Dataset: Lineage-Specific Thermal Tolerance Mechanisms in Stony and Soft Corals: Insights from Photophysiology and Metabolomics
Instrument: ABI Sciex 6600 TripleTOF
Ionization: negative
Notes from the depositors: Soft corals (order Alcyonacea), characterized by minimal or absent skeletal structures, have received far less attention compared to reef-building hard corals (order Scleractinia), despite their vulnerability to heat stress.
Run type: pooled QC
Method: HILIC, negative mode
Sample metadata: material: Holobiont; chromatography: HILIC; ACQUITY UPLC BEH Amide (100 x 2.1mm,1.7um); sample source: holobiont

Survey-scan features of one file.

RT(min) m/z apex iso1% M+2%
0.39 589.408 2.3e5 36 -
0.39 573.414 1.8e5 38 -
0.39 663.481 1.2e5 31 -
0.39 633.436 1.0e5 - -
0.39 223.070 9.6e4 - -
0.39 390.126 9.5e4 - -
0.39 617.440 9.2e4 - -
0.39 476.163 8.5e4 26 -
0.39 251.065 8.0e4 - -
0.39 546.168 7.8e4 30 -
0.39 266.083 5.5e4 - -
0.39 156.066 5.4e4 - -
0.39 438.147 5.4e4 24 -
0.39 692.117 5.2e4 44 -
0.39 182.044 4.5e4 - -
0.40 421.223 1.0e6 23 8
0.40 434.117 6.2e4 - -
0.41 140.035 1.1e6 7 -
0.41 293.177 6.1e5 17 7
0.41 679.476 8.5e4 40 13
0.41 651.443 8.1e4 35 -
0.41 351.117 7.3e4 20 -
0.42 265.146 1.6e6 12 6
0.42 593.420 8.3e5 39 13
0.42 607.432 4.7e5 39 -
0.42 621.449 2.3e5 43 -
0.42 309.171 1.3e5 - -
0.42 126.019 1.2e5 5 -
0.42 173.044 9.2e4 9 -
0.42 417.138 7.6e4 24 -
0.42 620.440 5.4e4 - -
0.42 465.300 5.1e4 28 -
0.43 579.404 8.1e5 40 14
0.43 565.389 6.7e5 38 13
0.43 605.418 1.5e5 40 -
0.43 551.372 1.3e5 37 12
0.43 283.118 1.2e5 16 -
0.43 277.146 7.7e4 27 -
0.43 577.388 6.9e4 39 -
0.43 555.298 6.7e4 29 -
0.44 438.803 4.5e4 - -
0.46 339.197 3.9e5 22 7
0.46 184.060 5.9e4 - -
0.47 166.050 1.9e6 9 1
0.47 311.167 1.1e6 19 7
0.47 325.181 9.1e5 21 7
0.47 487.180 7.5e5 29 5
0.47 331.059 4.6e5 18 9
0.47 323.086 4.1e5 17 -
0.47 154.050 3.9e5 9 -
0.47 177.066 3.3e5 11 -
0.47 120.008 2.6e5 8 -
0.47 279.097 2.6e5 14 -
0.47 126.904 2.0e5 - -
0.47 152.034 1.8e5 - -
0.47 198.040 1.6e5 10 -
0.47 434.135 9.1e4 - -
0.47 309.070 8.2e4 18 -
0.47 247.071 6.2e4 19 -
0.47 265.082 5.8e4 - -
0.47 811.272 5.3e4 46 -
0.48 281.141 5.7e5 15 -
0.48 419.108 5.7e5 24 -
0.48 297.151 4.9e5 19 7
0.48 609.414 1.8e5 39 13
0.48 623.430 1.3e5 46 19
0.48 595.401 1.3e5 - -
0.48 369.192 1.1e5 16 -
0.48 473.163 9.4e4 25 -
0.48 285.016 7.6e4 14 -
0.48 529.388 7.5e4 31 -
0.48 637.445 7.4e4 - -
0.48 557.419 7.2e4 33 -
0.48 697.161 5.8e4 - -
0.49 169.013 2.6e5 8 -
0.49 181.013 1.0e5 - -
0.49 581.385 9.0e4 - -
0.50 133.004 8.7e5 9 -
0.50 122.996 5.9e5 10 -
0.50 165.030 1.2e5 - -
0.50 626.124 9.3e4 30 -
0.50 413.218 7.2e4 - -
0.50 251.095 6.6e4 - -
0.50 531.129 5.1e4 - -
0.50 493.007 5.1e4 - -
0.50 105.009 5.0e4 - -
0.50 405.092 4.7e4 - -
0.51 394.123 2.4e6 20 4
0.51 191.045 1.6e6 11 -
0.51 237.086 1.2e6 14 4
0.51 348.081 1.0e6 20 3
0.51 209.020 9.8e5 9 -
0.51 281.077 7.8e5 13 -
0.51 293.076 4.0e5 - -
0.51 276.086 3.7e5 23 -
0.51 218.055 3.1e5 17 -
0.51 254.065 2.9e5 - -
0.51 563.194 2.7e5 30 7
0.51 227.054 2.5e5 - -
0.51 193.060 2.5e5 - -
0.51 660.481 2.0e5 - -
0.51 694.501 2.0e5 45 -
0.51 80.965 1.8e5 - -
0.51 688.510 1.7e5 - -
0.51 357.153 1.5e5 18 -
0.51 163.049 1.2e5 - -
0.51 549.178 1.1e5 31 -
0.51 136.003 8.5e4 - -
0.51 159.969 7.9e4 - -
0.51 528.089 6.7e4 - -
0.51 686.495 6.1e4 - -
0.51 196.024 5.8e4 - -
0.51 533.181 5.8e4 - -
0.51 477.113 5.4e4 - -
0.51 688.241 4.8e4 - -
0.51 363.047 4.5e4 - -
0.52 303.097 2.5e6 17 3
0.52 406.158 1.7e6 22 -
0.52 572.114 1.6e6 27 11
0.52 206.012 1.1e6 9 7
0.52 355.192 6.7e5 23 -
0.52 182.044 6.6e5 - -
0.52 666.470 5.5e5 49 -
0.52 257.055 4.6e5 18 -
0.52 183.041 3.8e5 - -
0.52 253.081 3.7e5 - -
0.52 177.029 3.2e5 17 -
0.52 433.132 3.1e5 - -
0.52 110.024 2.6e5 - -
0.52 275.166 2.5e5 11 -
0.52 632.449 2.3e5 41 -
0.52 267.060 1.9e5 - -
0.52 605.423 1.2e5 34 -
0.52 463.098 1.2e5 - -
0.52 692.486 1.1e5 - -
0.52 179.045 1.1e5 - -
0.52 119.024 9.8e4 - -
0.52 138.055 9.6e4 - -
0.52 210.075 9.3e4 - -
0.52 240.050 8.1e4 - -
0.52 208.047 7.9e4 - -
0.52 153.041 7.6e4 - -
0.52 213.039 7.4e4 - -
0.52 616.184 6.9e4 - -
0.52 230.091 6.4e4 - -
0.52 163.014 5.6e4 - -
0.53 438.148 2.6e6 23 4
0.53 644.487 2.4e6 42 -
0.53 223.036 1.6e6 - -
0.53 341.177 1.2e6 21 -
0.53 380.107 7.2e5 - -
0.53 156.065 5.9e5 8 -
0.53 424.132 4.9e5 26 6
0.53 491.093 4.6e5 20 -
0.53 334.066 4.0e5 - -
0.53 642.470 3.7e5 39 -
0.53 670.501 3.4e5 - -
0.53 269.075 3.4e5 - -
0.53 411.137 2.9e5 - -
0.53 673.519 2.7e5 - -
0.53 460.099 2.5e5 - -
0.53 541.120 2.1e5 - -
0.53 614.439 2.1e5 - -
0.53 135.944 1.7e5 - -
0.53 558.097 1.4e5 - -
0.53 279.061 1.2e5 - -
0.53 538.197 1.1e5 - -
0.53 289.081 9.9e4 - -
0.53 397.123 8.2e4 - -
0.53 624.197 8.0e4 - -
0.53 663.249 7.5e4 - -
0.53 240.085 7.4e4 - -
0.53 137.939 6.7e4 - -
0.53 677.266 5.6e4 - -
0.53 658.194 5.6e4 - -
0.53 204.066 5.0e4 - -
0.53 600.427 4.7e4 - -
0.53 689.192 4.6e4 - -
0.54 327.161 1.4e6 20 -
0.54 616.455 3.5e5 39 -
0.54 408.138 3.4e5 24 -
0.54 1018.542 3.0e5 75 42
0.54 96.960 2.5e5 - -
0.54 189.065 1.9e5 - -
0.54 65.998 1.8e5 - -
0.54 151.050 1.3e5 - -
0.54 233.055 1.2e5 - -
0.54 365.097 1.1e5 - -
0.54 234.075 8.8e4 - -
0.54 290.112 8.0e4 - -
0.54 191.996 7.0e4 - -
0.54 255.096 5.9e4 - -
0.55 376.149 1.7e7 18 3
0.55 753.305 6.7e6 40 12
0.55 251.103 6.3e6 13 2
0.55 124.990 6.7e5 - -
0.55 492.157 3.3e5 - -
0.55 313.145 3.2e5 19 -
0.55 952.540 2.8e5 56 -
0.55 743.250 1.7e5 - -
